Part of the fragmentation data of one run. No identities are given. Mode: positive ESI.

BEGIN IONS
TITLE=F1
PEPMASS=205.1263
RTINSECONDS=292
132.975 73
163.086 84
178.116 176
181.987 118
183.021 79
186.100 84
187.110 249
188.125 79
196.125 87
205.130 999
END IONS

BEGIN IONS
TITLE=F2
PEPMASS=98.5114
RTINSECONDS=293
77.996 330
87.001 999
87.111 128
96.010 458
END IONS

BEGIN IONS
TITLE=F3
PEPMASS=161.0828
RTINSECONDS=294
106.990 404
113.962 999
122.958 382
125.000 415
129.043 528
136.074 573
145.079 730
154.076 404
156.137 909
158.061 662
END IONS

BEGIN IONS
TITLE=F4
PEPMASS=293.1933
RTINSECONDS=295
156.138 377
194.083 175
211.130 427
212.098 528
220.131 329
230.104 279
257.118 219
279.689 999
280.184 151
293.192 907
END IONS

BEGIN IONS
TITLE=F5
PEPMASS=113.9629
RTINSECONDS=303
90.949 91
100.940 174
113.963 999
END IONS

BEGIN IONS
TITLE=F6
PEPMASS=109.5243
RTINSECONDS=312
77.999 120
82.995 104
87.003 999
88.022 100
90.988 74
95.010 134
99.011 110
END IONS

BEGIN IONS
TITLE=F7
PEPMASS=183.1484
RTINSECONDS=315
113.963 127
141.961 130
143.009 73
147.080 81
156.138 999
158.006 76
159.966 103
177.984 98
178.995 186
183.147 960
END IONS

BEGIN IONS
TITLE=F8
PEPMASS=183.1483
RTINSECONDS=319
120.981 125
140.998 144
141.960 593
142.948 137
146.999 129
155.992 163
156.140 801
161.102 129
180.071 156
183.151 999
END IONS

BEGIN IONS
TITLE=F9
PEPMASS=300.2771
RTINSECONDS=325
140.141 922
169.013 634
183.026 999
212.982 538
215.103 538
242.990 769
246.954 596
247.037 653
254.907 538
282.203 826
END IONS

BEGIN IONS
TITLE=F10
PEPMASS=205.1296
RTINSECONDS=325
117.068 66
160.031 63
180.988 83
181.021 91
181.993 174
183.024 68
187.113 70
196.136 59
199.000 116
205.127 999
END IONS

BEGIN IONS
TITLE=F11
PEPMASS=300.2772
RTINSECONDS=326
140.140 166
157.976 112
163.031 132
169.102 151
177.008 132
209.145 112
263.739 116
271.993 128
284.723 128
300.276 999
END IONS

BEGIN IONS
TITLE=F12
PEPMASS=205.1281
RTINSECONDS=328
88.050 85
138.995 60
145.104 75
158.974 58
162.971 64
164.026 75
178.121 101
187.116 89
188.115 68
205.127 999
END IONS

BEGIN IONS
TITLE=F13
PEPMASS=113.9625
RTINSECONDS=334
90.947 313
97.987 93
100.943 93
109.997 160
113.963 999
END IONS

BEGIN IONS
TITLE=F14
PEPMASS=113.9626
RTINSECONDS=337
90.945 41
102.989 58
113.963 999
END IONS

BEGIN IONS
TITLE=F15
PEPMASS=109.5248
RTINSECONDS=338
78.000 321
87.004 999
87.034 158
88.024 240
96.006 63
97.011 136
98.012 131
99.012 54
END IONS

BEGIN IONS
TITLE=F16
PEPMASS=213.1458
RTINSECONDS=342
131.963 82
137.058 80
143.995 120
176.980 90
178.017 87
191.973 85
195.123 100
207.994 82
209.969 67
213.145 999
END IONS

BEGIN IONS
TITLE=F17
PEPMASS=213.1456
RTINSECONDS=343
130.088 85
131.025 87
131.931 68
164.052 63
172.992 60
180.073 97
191.047 68
191.966 109
206.988 75
213.146 999
END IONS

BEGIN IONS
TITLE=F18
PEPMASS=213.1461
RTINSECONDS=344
84.959 52
149.940 79
155.977 61
173.959 105
180.993 61
182.018 54
197.127 50
203.110 79
207.999 50
213.144 999
END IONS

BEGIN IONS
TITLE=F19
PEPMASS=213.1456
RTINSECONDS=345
114.950 77
125.986 154
139.025 66
143.991 104
156.996 60
164.984 73
182.933 64
191.969 104
211.094 126
213.145 999
END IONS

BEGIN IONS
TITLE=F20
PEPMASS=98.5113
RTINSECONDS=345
78.002 486
87.004 999
96.012 500
END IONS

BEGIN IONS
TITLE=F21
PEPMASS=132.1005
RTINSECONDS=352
80.006 165
86.095 130
105.074 165
106.027 220
113.957 75
129.030 115
132.099 999
END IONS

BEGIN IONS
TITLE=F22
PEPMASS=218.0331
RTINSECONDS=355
129.976 745
136.024 406
159.006 677
176.025 660
176.977 999
177.018 508
191.995 389
193.981 474
194.088 491
195.002 660
END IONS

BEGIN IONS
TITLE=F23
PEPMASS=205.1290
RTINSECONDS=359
121.018 114
123.117 123
146.071 100
156.041 123
157.011 187
163.984 224
169.053 128
172.998 100
183.022 401
205.128 999
END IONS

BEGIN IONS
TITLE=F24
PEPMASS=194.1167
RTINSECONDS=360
89.057 101
135.048 176
136.047 72
144.983 72
150.105 62
152.946 82
170.914 88
180.065 91
188.966 193
194.114 999
END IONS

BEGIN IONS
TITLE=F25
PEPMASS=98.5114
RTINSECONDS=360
77.001 268
87.003 999
96.008 214
END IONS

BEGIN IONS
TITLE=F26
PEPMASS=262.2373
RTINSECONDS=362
134.996 195
165.014 119
214.221 230
215.025 172
217.972 137
234.090 128
238.070 186
246.048 128
253.974 146
262.238 999
END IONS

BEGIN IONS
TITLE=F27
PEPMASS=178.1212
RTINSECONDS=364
74.932 107
97.991 135
118.966 100
119.010 147
119.046 199
123.990 151
155.025 92
165.968 103
170.963 111
178.120 999
END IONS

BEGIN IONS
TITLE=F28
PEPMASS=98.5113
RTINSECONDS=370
77.998 765
87.004 999
96.008 723
END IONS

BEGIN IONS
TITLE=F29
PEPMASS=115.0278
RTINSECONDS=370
79.016 506
90.946 999
102.991 304
104.019 362
105.008 347
110.973 304
END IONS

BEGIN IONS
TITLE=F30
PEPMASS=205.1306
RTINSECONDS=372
99.082 96
131.026 131
147.122 96
156.984 108
178.122 93
181.024 96
185.001 131
188.010 96
193.043 123
205.128 999
END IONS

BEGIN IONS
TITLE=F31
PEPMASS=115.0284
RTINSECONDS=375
87.991 999
100.941 738
END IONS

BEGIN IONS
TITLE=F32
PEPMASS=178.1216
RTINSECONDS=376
98.974 180
109.098 63
116.984 65
118.936 78
132.087 50
136.932 60
155.999 78
167.024 47
174.030 128
178.119 999
END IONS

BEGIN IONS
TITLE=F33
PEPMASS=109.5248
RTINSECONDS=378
77.999 516
86.027 228
86.979 181
87.004 999
96.010 925
98.015 657
99.013 510
105.016 282
107.025 309
108.015 248
END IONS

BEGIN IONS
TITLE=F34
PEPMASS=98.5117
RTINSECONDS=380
77.002 416
86.004 333
87.004 369
96.006 999
END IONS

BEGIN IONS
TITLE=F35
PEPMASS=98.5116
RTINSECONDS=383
86.002 426
87.006 999
89.011 360
END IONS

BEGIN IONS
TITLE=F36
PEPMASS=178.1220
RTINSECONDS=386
98.973 80
119.034 96
119.050 252
128.988 148
129.072 120
155.029 124
160.073 136
162.044 124
168.008 236
178.119 999
END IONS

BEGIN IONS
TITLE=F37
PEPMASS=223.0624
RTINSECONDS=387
135.046 203
139.920 125
149.019 137
158.015 238
163.023 133
178.105 117
193.050 152
197.995 117
207.037 312
223.063 999
END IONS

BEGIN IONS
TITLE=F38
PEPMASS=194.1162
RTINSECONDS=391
133.085 105
135.003 125
135.041 336
136.011 121
149.090 113
158.939 129
162.003 166
170.020 138
185.028 142
194.115 999
END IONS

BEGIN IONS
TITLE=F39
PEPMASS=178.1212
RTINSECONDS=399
97.992 754
98.975 491
108.019 526
116.001 578
119.049 999
128.996 526
135.925 456
150.101 473
152.931 403
154.998 649
END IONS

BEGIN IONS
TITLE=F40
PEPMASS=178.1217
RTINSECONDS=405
74.928 81
101.095 84
146.989 88
149.995 118
152.123 159
159.006 88
160.975 88
163.127 105
168.004 84
178.120 999
END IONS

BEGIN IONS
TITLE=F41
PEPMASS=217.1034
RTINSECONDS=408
98.975 148
119.000 117
120.084 96
152.968 134
174.955 117
175.981 155
177.016 103
186.104 96
193.108 96
217.103 999
END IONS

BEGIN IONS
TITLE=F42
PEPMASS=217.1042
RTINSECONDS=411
98.983 110
122.953 119
149.026 79
155.973 92
164.050 92
174.955 89
194.988 137
198.008 122
210.896 110
217.104 999
END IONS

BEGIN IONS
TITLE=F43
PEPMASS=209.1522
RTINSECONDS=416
125.984 163
149.055 140
150.064 115
156.981 109
167.100 169
168.077 134
169.069 115
184.994 115
197.075 128
209.152 999
END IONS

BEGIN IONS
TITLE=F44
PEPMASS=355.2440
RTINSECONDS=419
137.131 154
217.966 131
227.978 149
299.158 154
309.933 131
317.171 154
318.234 168
334.008 135
353.689 159
355.244 999
END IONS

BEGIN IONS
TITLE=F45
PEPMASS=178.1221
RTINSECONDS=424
111.116 66
113.965 64
115.978 72
120.054 130
130.967 58
134.988 92
137.920 69
153.937 133
155.037 64
178.120 999
END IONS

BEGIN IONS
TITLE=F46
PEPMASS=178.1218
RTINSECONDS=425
91.055 232
116.979 73
122.997 80
130.987 96
135.927 73
149.011 103
153.977 90
156.032 93
158.994 120
178.120 999
END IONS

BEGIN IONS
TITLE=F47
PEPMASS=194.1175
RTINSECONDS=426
123.082 121
135.049 558
146.996 196
151.016 166
151.947 112
169.986 146
173.018 166
177.034 117
178.209 112
194.119 999
END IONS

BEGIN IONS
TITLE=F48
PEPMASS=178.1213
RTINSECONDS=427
120.046 93
127.978 121
134.996 113
144.033 117
149.015 109
151.073 89
153.997 97
155.975 109
175.053 117
178.120 999
END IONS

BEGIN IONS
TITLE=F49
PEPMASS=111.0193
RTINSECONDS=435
82.007 148
87.004 478
88.003 229
88.023 245
89.002 190
96.006 212
97.010 999
99.011 377
106.010 212
111.019 279
END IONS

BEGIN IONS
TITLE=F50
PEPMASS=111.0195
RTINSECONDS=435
78.999 201
87.004 863
88.004 744
89.000 174
96.007 445
97.008 999
97.030 179
99.012 174
100.014 440
109.015 434
END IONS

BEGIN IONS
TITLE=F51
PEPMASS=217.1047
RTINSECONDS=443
99.046 110
116.982 100
133.930 131
156.889 172
158.008 114
158.022 96
174.984 100
177.013 110
195.069 127
217.103 999
END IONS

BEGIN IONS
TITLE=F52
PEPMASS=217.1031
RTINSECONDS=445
98.972 140
128.986 91
170.091 95
170.157 111
175.965 114
194.043 98
195.004 108
195.019 104
198.155 127
217.104 999
END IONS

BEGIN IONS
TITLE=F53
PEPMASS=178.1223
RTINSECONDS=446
84.956 51
119.023 107
119.048 102
135.927 54
140.965 56
140.995 84
153.940 76
155.025 59
168.068 120
178.120 999
END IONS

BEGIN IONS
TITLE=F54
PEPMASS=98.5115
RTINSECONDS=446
86.007 599
87.007 260
88.003 639
90.941 519
96.006 999
END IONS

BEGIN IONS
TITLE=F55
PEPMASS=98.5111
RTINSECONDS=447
79.010 270
80.021 494
81.939 247
87.003 999
95.014 540
END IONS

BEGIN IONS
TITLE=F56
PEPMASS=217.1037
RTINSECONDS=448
117.072 114
130.996 107
133.924 169
135.078 97
135.929 97
176.974 88
181.021 88
194.967 107
204.028 101
217.104 999
END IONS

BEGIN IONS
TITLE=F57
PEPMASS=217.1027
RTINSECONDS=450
84.961 112
105.034 166
133.929 159
134.994 108
151.936 242
175.954 119
176.064 130
177.012 94
207.031 97
217.105 999
END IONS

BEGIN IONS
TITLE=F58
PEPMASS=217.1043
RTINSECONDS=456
98.973 234
133.929 92
140.000 73
155.969 106
156.901 100
156.980 95
167.992 100
192.976 84
199.108 70
217.105 999
END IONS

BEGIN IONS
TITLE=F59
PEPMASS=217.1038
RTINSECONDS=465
97.988 98
127.004 94
133.926 169
151.940 163
156.885 160
159.010 107
174.906 94
192.985 199
195.017 104
217.103 999
END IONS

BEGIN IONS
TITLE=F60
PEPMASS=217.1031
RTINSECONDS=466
102.020 99
115.966 162
133.930 225
158.016 89
187.093 142
191.972 93
195.114 103
198.098 99
200.036 116
217.102 999
END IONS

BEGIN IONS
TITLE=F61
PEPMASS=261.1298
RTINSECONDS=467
142.082 500
158.996 758
176.024 481
196.974 536
206.928 444
219.020 684
219.097 999
220.009 610
224.979 444
259.058 555
END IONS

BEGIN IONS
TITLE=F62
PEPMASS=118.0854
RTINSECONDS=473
77.019 66
92.948 39
94.940 47
118.085 999
END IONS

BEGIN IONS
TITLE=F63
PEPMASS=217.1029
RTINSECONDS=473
99.042 78
129.050 107
133.928 316
151.897 75
176.954 122
190.032 95
205.059 98
210.883 81
215.114 95
217.105 999
END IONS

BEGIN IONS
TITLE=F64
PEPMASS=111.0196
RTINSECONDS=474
78.999 247
87.003 999
88.002 550
89.002 176
96.007 505
97.008 397
99.013 423
100.015 213
106.014 187
109.020 651
END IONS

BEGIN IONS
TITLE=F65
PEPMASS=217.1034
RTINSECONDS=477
106.039 109
133.930 307
140.001 173
153.940 138
158.014 134
161.025 124
186.026 113
195.016 117
213.878 113
217.104 999
END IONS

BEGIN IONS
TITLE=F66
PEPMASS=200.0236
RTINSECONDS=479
156.078 331
157.975 278
159.970 239
165.092 283
168.087 297
175.984 366
177.086 999
186.089 853
189.093 478
198.102 268
END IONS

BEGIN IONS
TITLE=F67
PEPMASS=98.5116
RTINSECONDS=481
78.000 430
83.012 392
86.007 480
87.003 999
88.005 316
96.010 329
END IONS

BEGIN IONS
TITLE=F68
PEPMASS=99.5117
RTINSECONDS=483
74.942 173
79.998 270
86.945 233
87.003 871
88.004 668
88.022 240
89.003 330
89.111 240
97.009 999
98.007 180
END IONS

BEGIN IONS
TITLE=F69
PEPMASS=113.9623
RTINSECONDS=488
90.945 166
97.041 111
100.943 125
101.009 132
108.956 80
113.962 999
END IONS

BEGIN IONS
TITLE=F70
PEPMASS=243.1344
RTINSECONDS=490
135.863 107
141.999 107
146.071 124
162.964 136
173.910 153
175.976 95
189.944 132
195.973 132
226.026 99
243.136 999
END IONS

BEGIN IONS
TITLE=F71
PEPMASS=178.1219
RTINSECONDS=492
91.054 196
98.985 94
115.983 90
118.996 86
137.927 153
158.996 78
160.966 94
161.107 98
172.925 71
178.125 999
END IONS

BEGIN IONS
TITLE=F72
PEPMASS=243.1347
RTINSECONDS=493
128.988 58
149.963 58
150.115 71
159.943 61
194.028 58
200.969 95
210.916 71
219.040 73
232.096 107
243.135 999
END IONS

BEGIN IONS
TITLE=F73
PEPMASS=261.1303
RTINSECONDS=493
104.994 162
116.984 171
130.998 132
159.008 124
178.999 107
191.876 124
195.019 124
234.116 120
258.075 154
261.127 999
END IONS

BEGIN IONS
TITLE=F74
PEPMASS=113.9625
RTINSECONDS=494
90.946 267
91.945 79
93.954 156
111.090 68
113.964 999
END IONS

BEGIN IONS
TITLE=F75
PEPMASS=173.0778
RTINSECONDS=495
98.979 164
109.098 106
114.950 159
132.004 119
145.076 146
148.977 102
151.930 106
153.955 102
155.979 155
173.078 999
END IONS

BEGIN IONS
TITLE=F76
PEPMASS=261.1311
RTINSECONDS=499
140.998 206
159.007 139
178.002 130
202.944 125
218.053 116
218.888 112
236.984 170
243.882 116
245.127 134
261.128 999
END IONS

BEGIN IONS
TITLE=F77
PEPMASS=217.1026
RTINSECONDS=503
98.978 66
133.931 167
134.959 147
151.942 120
174.971 95
176.951 97
194.960 68
199.133 68
211.015 66
217.103 999
END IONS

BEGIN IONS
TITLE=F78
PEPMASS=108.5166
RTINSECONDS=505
96.007 999
98.014 633
END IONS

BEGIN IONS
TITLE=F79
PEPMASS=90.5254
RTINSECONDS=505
77.017 141
77.993 149
78.998 149
79.078 46
87.004 999
88.003 236
END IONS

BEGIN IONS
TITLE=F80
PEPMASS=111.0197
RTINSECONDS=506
77.999 373
79.000 201
87.004 900
88.004 509
96.009 999
97.009 907
99.012 526
100.013 346
106.014 419
109.021 266
END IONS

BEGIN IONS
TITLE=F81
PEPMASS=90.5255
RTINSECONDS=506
78.999 188
79.021 367
86.914 101
87.003 999
87.054 50
87.078 192
88.007 390
END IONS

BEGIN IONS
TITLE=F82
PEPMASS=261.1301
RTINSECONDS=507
98.975 190
117.958 119
158.010 147
168.033 103
179.951 123
179.983 159
219.866 111
236.963 107
257.976 103
261.129 999
END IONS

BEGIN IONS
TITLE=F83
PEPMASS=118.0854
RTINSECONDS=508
76.931 41
94.948 88
103.958 69
118.084 999
END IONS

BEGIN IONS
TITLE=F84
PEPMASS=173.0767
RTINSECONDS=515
107.912 143
131.978 109
132.046 104
133.108 122
134.082 130
149.940 235
149.959 126
151.932 165
162.041 130
173.075 999
END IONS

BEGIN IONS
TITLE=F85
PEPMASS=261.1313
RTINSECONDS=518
135.001 81
177.006 87
190.871 81
197.121 75
242.016 93
243.891 96
247.966 96
256.921 107
257.063 99
261.132 999
END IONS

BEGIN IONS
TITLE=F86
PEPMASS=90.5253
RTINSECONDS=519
78.954 494
82.995 293
87.004 999
88.004 999
89.000 484
END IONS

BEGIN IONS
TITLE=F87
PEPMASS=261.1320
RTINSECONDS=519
158.903 87
161.069 109
177.000 90
191.018 87
196.862 121
200.025 109
200.965 102
235.991 90
245.882 87
261.129 999
END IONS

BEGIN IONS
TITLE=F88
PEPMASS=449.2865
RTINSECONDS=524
121.108 80
140.032 61
218.070 70
280.820 65
281.855 78
301.950 65
361.127 65
390.959 78
408.234 65
449.290 999
END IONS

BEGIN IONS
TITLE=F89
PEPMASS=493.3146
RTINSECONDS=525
95.071 93
134.944 105
220.943 93
243.052 93
314.369 105
377.974 123
410.362 153
438.491 96
453.153 93
493.316 999
END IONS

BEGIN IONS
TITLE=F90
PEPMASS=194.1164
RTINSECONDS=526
111.027 143
131.001 128
133.930 266
135.040 285
138.919 251
150.972 172
153.028 148
153.982 271
170.982 162
194.113 999
END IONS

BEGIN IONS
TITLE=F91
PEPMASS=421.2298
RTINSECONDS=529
134.960 484
146.983 578
181.054 671
331.834 453
332.915 780
382.003 562
391.323 515
409.778 999
419.187 936
419.275 484
END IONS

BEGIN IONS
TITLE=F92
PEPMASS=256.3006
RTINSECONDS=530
158.011 107
209.984 136
220.882 147
233.902 242
233.988 110
234.898 121
234.944 154
239.146 202
254.161 114
256.299 999
END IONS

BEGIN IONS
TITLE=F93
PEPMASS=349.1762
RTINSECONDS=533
113.061 101
183.978 107
222.909 95
306.043 110
307.037 89
309.903 89
343.917 92
347.130 92
347.249 95
349.175 999
END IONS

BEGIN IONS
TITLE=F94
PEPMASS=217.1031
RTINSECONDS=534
133.929 387
133.977 164
141.005 154
152.972 150
169.952 127
174.953 168
176.948 188
186.114 127
194.069 127
217.104 999
END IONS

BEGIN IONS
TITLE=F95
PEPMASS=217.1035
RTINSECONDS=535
132.960 92
133.927 163
135.927 126
143.955 99
151.938 287
153.936 240
174.955 231
177.008 92
192.979 92
217.105 999
END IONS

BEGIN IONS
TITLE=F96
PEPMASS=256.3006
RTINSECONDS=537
95.083 137
132.962 124
133.086 129
159.009 124
183.918 129
198.923 146
219.923 129
222.957 141
239.142 257
256.301 999
END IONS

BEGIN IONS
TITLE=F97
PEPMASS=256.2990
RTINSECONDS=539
142.950 90
191.970 148
208.886 106
213.972 80
224.050 90
231.902 90
233.896 122
239.146 148
251.907 331
256.298 999
END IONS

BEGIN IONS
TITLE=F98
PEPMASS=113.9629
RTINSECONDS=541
100.000 100
101.009 89
103.010 83
104.896 103
111.015 80
113.962 999
END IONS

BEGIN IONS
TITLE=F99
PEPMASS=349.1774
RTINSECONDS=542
216.996 76
260.135 87
276.102 81
280.996 98
282.942 114
300.912 81
315.190 103
339.953 87
347.272 95
349.176 999
END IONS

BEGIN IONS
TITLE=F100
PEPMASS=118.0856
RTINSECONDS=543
98.977 30
118.085 999
END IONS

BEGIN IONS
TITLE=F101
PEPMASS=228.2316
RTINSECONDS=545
84.960 114
115.964 246
116.984 157
141.989 114
160.006 132
168.031 114
186.986 111
187.987 153
206.146 96
228.232 999
END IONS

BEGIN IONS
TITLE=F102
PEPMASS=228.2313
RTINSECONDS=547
115.962 117
116.988 101
119.977 109
145.941 97
149.013 129
152.947 157
181.978 93
213.138 117
216.116 145
228.235 999
END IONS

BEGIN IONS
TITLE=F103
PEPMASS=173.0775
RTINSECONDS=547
128.108 114
131.927 263
131.950 219
133.929 152
153.958 136
154.980 111
155.108 108
166.986 105
167.971 216
173.080 999
END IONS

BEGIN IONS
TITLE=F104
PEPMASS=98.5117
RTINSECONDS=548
79.000 999
88.002 729
96.009 837
97.011 837
END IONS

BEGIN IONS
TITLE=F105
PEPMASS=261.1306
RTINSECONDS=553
118.085 135
152.985 108
159.006 135
175.144 162
177.949 126
178.966 153
201.024 126
221.839 171
231.895 126
261.134 999
END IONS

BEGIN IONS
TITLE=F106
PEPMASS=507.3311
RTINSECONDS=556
215.938 110
272.873 101
299.028 104
357.846 101
378.358 101
419.502 119
421.217 135
476.833 116
485.577 107
507.327 999
END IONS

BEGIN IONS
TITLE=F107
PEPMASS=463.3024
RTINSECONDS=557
132.988 80
141.893 72
181.137 87
311.923 72
357.179 132
397.897 87
415.029 78
421.024 72
460.794 115
463.303 999
END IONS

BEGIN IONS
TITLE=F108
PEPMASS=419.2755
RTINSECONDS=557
184.888 125
231.071 84
328.848 113
331.215 67
374.833 79
378.405 79
379.190 69
391.159 67
417.375 65
419.275 999
END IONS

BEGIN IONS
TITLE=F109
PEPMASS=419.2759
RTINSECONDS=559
235.872 136
269.834 136
304.900 123
309.918 115
338.840 132
361.433 123
396.368 119
413.943 136
416.230 152
419.270 999
END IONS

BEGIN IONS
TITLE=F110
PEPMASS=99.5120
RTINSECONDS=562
77.997 820
87.002 828
88.006 227
89.009 179
96.011 479
97.010 999
97.030 211
END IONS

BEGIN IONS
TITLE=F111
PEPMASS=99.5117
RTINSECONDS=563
83.998 181
87.005 300
88.003 999
96.010 402
97.006 252
END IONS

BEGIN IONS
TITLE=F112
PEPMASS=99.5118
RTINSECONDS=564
77.998 985
87.005 370
88.003 999
89.003 329
96.006 410
97.012 410
END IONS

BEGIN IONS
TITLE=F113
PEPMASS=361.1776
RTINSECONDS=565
195.119 99
215.067 107
253.907 145
258.121 173
263.003 111
317.385 103
322.042 103
323.918 107
324.915 107
361.178 999
END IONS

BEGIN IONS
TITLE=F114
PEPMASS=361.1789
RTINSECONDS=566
184.894 197
186.890 137
218.009 151
256.942 147
264.962 142
278.062 202
294.918 147
310.982 128
341.758 128
361.179 999
END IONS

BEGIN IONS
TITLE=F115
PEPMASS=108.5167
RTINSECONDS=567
76.999 972
87.004 894
96.019 683
98.015 999
END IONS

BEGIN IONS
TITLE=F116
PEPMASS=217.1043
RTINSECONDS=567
135.932 163
151.941 269
176.953 153
182.067 95
186.101 95
192.969 102
204.007 102
211.007 109
214.128 112
217.103 999
END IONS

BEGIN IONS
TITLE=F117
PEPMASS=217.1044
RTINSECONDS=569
113.965 104
133.928 280
150.972 110
151.943 131
158.085 97
193.972 85
195.112 104
205.960 100
215.233 110
217.103 999
END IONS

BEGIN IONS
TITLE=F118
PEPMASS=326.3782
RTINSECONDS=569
186.222 259
222.916 102
230.869 218
233.906 126
261.889 126
263.897 133
279.903 143
283.988 130
297.222 106
326.374 999
END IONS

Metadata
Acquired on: maXis
Study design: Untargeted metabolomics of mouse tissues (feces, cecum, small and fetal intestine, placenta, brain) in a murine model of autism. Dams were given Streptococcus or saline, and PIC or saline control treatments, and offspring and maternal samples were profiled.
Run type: blank
Title: CalTech murine model autism study
Repository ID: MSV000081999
